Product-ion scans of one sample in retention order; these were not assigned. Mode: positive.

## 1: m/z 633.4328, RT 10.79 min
[633.433,100]
[631.403,32]
[577.396,13]
[522.315,28]
[521.307,25]
[454.183,13]
[409.192,17]
[391.255,13]
[157.080,16]
[85.051,13]

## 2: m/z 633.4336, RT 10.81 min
[633.435,100]
[631.409,9]
[523.424,7]
[523.323,18]
[522.312,11]
[521.309,24]
[352.836,7]
[282.212,7]
[131.037,7]
[125.020,8]

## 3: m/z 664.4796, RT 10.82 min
[664.482,100]
[662.580,17]
[662.499,81]
[661.460,19]
[553.367,21]
[552.352,26]
[550.373,25]
[436.274,18]
[380.203,18]
[311.293,22]

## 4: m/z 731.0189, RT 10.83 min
[728.522,77]
[727.972,64]
[727.624,50]
[727.460,77]
[581.340,53]
[235.173,47]
[233.931,43]
[206.140,100]
[177.120,97]
[87.043,73]

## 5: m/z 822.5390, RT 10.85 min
[822.540,97]
[820.536,100]
[819.524,49]
[818.565,32]
[482.915,27]
[283.118,62]
[265.139,29]
[203.120,33]
[189.176,27]
[175.139,33]

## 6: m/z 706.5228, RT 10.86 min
[706.522,100]
[704.530,23]
[703.518,16]
[703.461,18]
[595.402,18]
[594.396,40]
[439.291,17]
[364.178,16]
[352.129,16]
[233.175,18]

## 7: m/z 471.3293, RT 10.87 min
[471.325,100]
[469.453,9]
[422.758,10]
[351.111,10]
[336.989,8]
[329.164,12]
[252.181,9]
[189.014,23]
[177.048,9]
[133.001,9]

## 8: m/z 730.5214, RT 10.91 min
[730.523,100]
[728.502,28]
[728.017,10]
[727.473,14]
[686.429,9]
[685.434,10]
[354.979,9]
[325.127,9]
[235.161,10]
[135.001,9]

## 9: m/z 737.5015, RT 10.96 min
[737.512,18]
[735.505,100]
[734.511,39]
[733.994,12]
[733.483,21]
[675.484,18]
[239.097,17]
[235.100,14]
[189.059,12]
[176.071,12]

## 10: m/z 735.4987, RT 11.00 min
[735.497,100]
[733.987,13]
[733.487,36]
[731.527,22]
[623.364,9]
[368.211,8]
[318.156,9]
[239.090,47]
[221.079,12]
[176.068,9]

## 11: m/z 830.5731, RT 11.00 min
[830.572,100]
[302.137,11]
[216.923,11]
[216.168,12]
[208.891,11]
[203.131,22]
[200.122,12]
[175.130,11]
[101.062,12]
[87.044,12]

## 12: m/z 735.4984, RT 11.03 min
[735.502,100]
[733.583,10]
[733.488,42]
[731.528,19]
[673.465,9]
[369.233,9]
[239.093,20]
[221.081,11]
[193.086,13]
[164.009,9]

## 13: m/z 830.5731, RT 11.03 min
[830.575,100]
[828.552,21]
[773.536,12]
[770.544,10]
[359.204,12]
[334.163,12]
[308.079,11]
[255.156,10]
[158.964,11]
[87.042,12]

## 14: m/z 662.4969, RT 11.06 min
[662.496,100]
[659.490,11]
[551.375,19]
[550.374,24]
[453.278,13]
[420.326,10]
[355.151,10]
[350.994,10]
[324.913,11]
[179.147,12]

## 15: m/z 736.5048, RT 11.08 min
[736.504,100]
[734.502,67]
[733.485,60]
[648.416,28]
[623.401,36]
[308.149,49]
[257.102,36]
[241.094,30]
[239.093,72]
[237.073,48]

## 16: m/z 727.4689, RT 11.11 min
[685.428,66]
[639.430,34]
[551.498,29]
[294.132,100]
[255.082,28]
[237.070,44]
[177.041,31]
[175.033,32]
[159.133,29]
[118.086,29]

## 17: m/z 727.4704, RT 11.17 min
[727.471,100]
[725.531,43]
[725.491,46]
[686.448,56]
[685.432,54]
[388.907,40]
[300.123,45]
[294.132,58]
[248.862,42]
[200.118,38]

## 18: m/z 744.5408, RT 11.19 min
[744.541,100]
[742.525,24]
[685.518,9]
[684.514,11]
[666.526,8]
[632.405,9]
[309.157,6]
[308.148,16]
[290.135,7]
[251.091,9]

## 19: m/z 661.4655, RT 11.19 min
[661.469,100]
[601.446,17]
[559.600,15]
[549.334,16]
[507.319,18]
[477.316,34]
[438.252,15]
[376.186,15]
[306.240,21]
[225.074,16]

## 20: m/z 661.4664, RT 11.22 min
[661.464,100]
[659.490,17]
[658.593,14]
[551.339,19]
[549.337,20]
[489.318,14]
[261.215,14]
[249.183,19]
[217.240,15]
[109.107,15]

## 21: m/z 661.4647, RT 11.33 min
[661.463,100]
[659.512,20]
[658.496,49]
[549.341,16]
[547.385,25]
[399.143,17]
[316.139,17]
[207.063,18]
[135.008,15]
[90.977,17]

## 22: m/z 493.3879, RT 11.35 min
[493.390,100]
[437.166,15]
[382.268,25]
[381.262,71]
[269.134,31]
[266.043,15]
[251.136,15]
[184.891,19]
[162.047,23]
[90.978,16]

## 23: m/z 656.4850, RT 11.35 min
[656.484,100]
[546.371,22]
[545.353,13]
[544.362,41]
[432.234,14]
[388.241,11]
[320.109,12]
[264.124,12]
[225.076,10]
[115.090,10]

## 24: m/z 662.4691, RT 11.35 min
[662.464,100]
[660.506,29]
[659.504,91]
[658.499,71]
[551.348,35]
[549.335,41]
[417.252,33]
[279.193,43]
[278.126,33]
[216.192,28]

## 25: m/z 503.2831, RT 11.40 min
[503.282,100]
[458.277,17]
[457.283,25]
[435.219,13]
[403.260,13]
[252.874,15]
[213.009,13]
[190.900,13]
[185.008,13]
[175.053,12]

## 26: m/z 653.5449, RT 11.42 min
[546.376,38]
[544.359,36]
[282.129,26]
[265.123,48]
[264.125,100]
[225.080,58]
[207.083,20]
[192.142,22]
[190.121,22]
[176.068,24]

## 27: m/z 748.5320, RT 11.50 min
[748.532,100]
[745.544,18]
[744.534,32]
[710.377,13]
[709.386,17]
[702.402,17]
[689.510,16]
[688.514,37]
[685.504,11]
[666.527,19]

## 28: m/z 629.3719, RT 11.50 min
[629.372,100]
[626.535,15]
[564.415,19]
[518.953,13]
[511.395,13]
[494.384,12]
[294.939,13]
[230.993,14]
[176.068,32]
[158.969,14]

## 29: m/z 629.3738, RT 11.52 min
[629.373,100]
[627.539,5]
[627.354,6]
[558.955,5]
[534.328,7]
[327.116,6]
[184.884,6]
[158.969,6]
[135.001,5]
[90.973,5]

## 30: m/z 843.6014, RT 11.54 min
[843.604,100]
[783.585,25]
[641.925,21]
[625.402,18]
[373.238,19]
[282.954,25]
[272.259,20]
[226.954,23]
[200.124,23]
[87.042,21]

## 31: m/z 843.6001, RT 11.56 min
[843.606,100]
[685.451,15]
[637.350,15]
[619.876,19]
[579.486,16]
[563.316,14]
[469.313,16]
[369.813,18]
[368.980,16]
[87.059,15]

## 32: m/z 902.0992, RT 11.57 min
[902.103,100]
[900.132,39]
[899.624,50]
[316.207,46]
[261.179,41]
[258.167,54]
[203.131,48]
[200.118,70]
[145.086,54]
[87.043,72]

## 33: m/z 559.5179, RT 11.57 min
[559.516,100]
[557.437,14]
[458.294,10]
[449.281,10]
[390.705,10]
[216.926,10]
[188.030,11]
[168.120,10]
[158.965,18]
[124.066,10]

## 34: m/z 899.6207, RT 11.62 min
[899.629,52]
[319.218,62]
[287.682,40]
[287.188,46]
[229.143,51]
[203.125,62]
[200.159,46]
[200.121,100]
[175.138,52]
[87.044,83]

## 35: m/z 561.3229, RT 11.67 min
[561.321,84]
[559.506,17]
[559.438,22]
[559.377,100]
[515.310,22]
[499.424,13]
[451.291,14]
[295.186,14]
[119.083,12]
[118.088,17]

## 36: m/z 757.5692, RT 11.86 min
[757.567,100]
[716.026,8]
[645.437,8]
[565.519,9]
[476.835,12]
[364.217,7]
[195.039,9]
[195.004,11]
[181.153,9]
[117.090,7]

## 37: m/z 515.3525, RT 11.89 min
[515.349,100]
[513.504,15]
[512.505,15]
[459.411,12]
[449.195,16]
[283.260,21]
[256.264,16]
[176.068,14]
[176.033,13]
[175.946,13]

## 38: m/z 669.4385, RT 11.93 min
[669.440,100]
[587.439,13]
[537.527,16]
[440.273,13]
[352.941,13]
[338.972,15]
[226.949,28]
[204.153,16]
[134.111,13]
[87.044,21]

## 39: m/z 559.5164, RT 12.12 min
[559.517,100]
[557.441,12]
[515.315,10]
[447.769,10]
[413.276,9]
[269.043,9]
[254.989,10]
[241.142,8]
[226.953,13]
[158.963,8]

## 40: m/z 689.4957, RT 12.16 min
[689.492,100]
[686.443,11]
[578.365,14]
[399.921,10]
[351.857,12]
[300.981,11]
[285.111,11]
[226.955,17]
[162.051,18]
[96.919,11]

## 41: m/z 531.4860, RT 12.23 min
[531.485,100]
[529.412,13]
[260.954,14]
[226.951,12]
[196.102,11]
[184.889,12]
[158.963,25]
[148.071,12]
[135.004,12]
[90.977,28]

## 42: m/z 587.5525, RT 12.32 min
[587.550,100]
[585.454,15]
[585.187,14]
[282.821,17]
[262.863,16]
[226.952,15]
[222.971,13]
[191.000,15]
[176.070,13]
[162.050,13]

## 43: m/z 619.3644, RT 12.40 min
[619.369,100]
[617.407,25]
[616.596,18]
[577.010,17]
[573.361,20]
[336.805,15]
[216.922,20]
[175.041,16]
[150.952,16]
[82.963,16]

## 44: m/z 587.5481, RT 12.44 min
[587.547,100]
[566.102,10]
[473.314,10]
[246.838,15]
[216.937,9]
[216.918,15]
[163.012,10]
[158.966,15]
[111.863,10]
[90.976,10]

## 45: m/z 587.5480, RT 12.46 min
[587.553,100]
[585.522,20]
[528.402,16]
[352.899,18]
[286.997,18]
[283.280,18]
[201.118,15]
[177.046,16]
[176.067,22]
[132.987,19]

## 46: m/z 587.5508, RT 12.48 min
[587.549,100]
[585.527,11]
[585.441,11]
[531.368,10]
[355.159,11]
[216.917,16]
[176.069,20]
[174.017,10]
[130.158,11]
[99.084,11]

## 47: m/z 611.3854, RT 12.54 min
[611.387,24]
[373.080,18]
[357.071,27]
[356.113,18]
[356.068,44]
[355.069,100]
[301.050,21]
[270.979,45]
[239.097,26]
[221.079,17]

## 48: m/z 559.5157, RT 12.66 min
[559.516,100]
[515.308,19]
[457.280,15]
[344.015,12]
[330.143,11]
[316.040,12]
[292.945,12]
[263.136,12]
[226.961,17]
[210.048,12]

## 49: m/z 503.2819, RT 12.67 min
[503.284,100]
[501.389,19]
[457.279,21]
[443.009,14]
[437.204,16]
[231.986,15]
[231.106,21]
[183.072,15]
[162.051,16]
[161.018,14]

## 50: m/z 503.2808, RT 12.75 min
[503.281,100]
[501.332,15]
[501.254,11]
[457.276,26]
[399.229,18]
[357.183,10]
[353.223,12]
[313.243,12]
[299.139,12]
[132.987,12]

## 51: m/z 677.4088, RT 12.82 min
[677.413,100]
[661.115,23]
[626.197,14]
[539.402,17]
[538.401,20]
[537.391,33]
[482.522,19]
[411.493,14]
[284.990,17]
[265.175,16]

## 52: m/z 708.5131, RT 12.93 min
[704.554,26]
[664.458,40]
[663.450,84]
[608.397,66]
[607.390,100]
[552.336,55]
[551.330,91]
[495.267,67]
[350.158,25]
[304.156,47]

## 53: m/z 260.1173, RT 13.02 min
[260.119,39]
[188.037,27]
[183.065,10]
[176.033,27]
[175.032,100]
[160.047,10]
[147.071,11]
[147.041,42]
[146.039,19]
[133.033,16]

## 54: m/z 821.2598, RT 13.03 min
[687.321,15]
[686.394,7]
[686.314,36]
[685.430,7]
[685.313,100]
[504.462,7]
[222.932,8]
[159.155,7]
[158.076,10]
[87.032,7]

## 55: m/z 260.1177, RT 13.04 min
[260.118,55]
[188.038,39]
[176.039,20]
[175.032,100]
[147.041,34]
[147.020,11]
[146.033,26]
[132.020,11]
[129.036,11]
[90.962,12]

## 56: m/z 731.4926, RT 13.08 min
[727.468,4]
[715.278,2]
[689.456,8]
[688.448,21]
[687.443,72]
[686.440,100]
[685.435,14]
[367.027,3]
[226.954,7]
[195.151,3]

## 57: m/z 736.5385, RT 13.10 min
[664.466,68]
[608.384,77]
[515.016,47]
[349.266,47]
[337.917,46]
[226.949,100]
[176.063,43]
[164.010,69]
[131.032,48]
[120.985,44]

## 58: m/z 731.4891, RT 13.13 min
[727.480,7]
[693.026,7]
[688.439,21]
[687.439,82]
[686.531,8]
[686.514,6]
[686.436,100]
[685.434,9]
[551.313,6]
[456.897,6]

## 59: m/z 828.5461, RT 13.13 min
[618.513,17]
[563.488,13]
[488.939,14]
[430.909,13]
[420.900,19]
[312.030,13]
[226.953,16]
[167.098,23]
[166.098,100]
[165.112,64]

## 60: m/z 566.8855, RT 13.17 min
[375.171,13]
[327.334,14]
[238.980,13]
[227.948,17]
[226.953,100]
[184.883,15]
[176.066,17]
[158.966,35]
[110.103,15]
[90.976,34]

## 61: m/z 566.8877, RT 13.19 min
[304.124,10]
[296.904,9]
[226.950,100]
[224.930,10]
[162.043,10]
[160.040,10]
[158.964,55]
[124.123,12]
[107.965,10]
[90.976,30]

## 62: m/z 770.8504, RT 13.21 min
[578.537,10]
[565.808,10]
[516.031,10]
[430.912,36]
[363.928,16]
[362.924,67]
[320.867,15]
[294.937,21]
[226.951,100]
[158.965,20]

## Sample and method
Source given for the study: Homo sapiens
MS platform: maXis
Preparation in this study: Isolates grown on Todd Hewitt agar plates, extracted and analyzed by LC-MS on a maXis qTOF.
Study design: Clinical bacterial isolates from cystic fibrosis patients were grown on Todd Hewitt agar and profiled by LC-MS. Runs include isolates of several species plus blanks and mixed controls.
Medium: Todd Hewitt agar
Material: clinical isolate from cystic fibrosis patient
Project: CF Strains Todd Hewitt Agar
Repository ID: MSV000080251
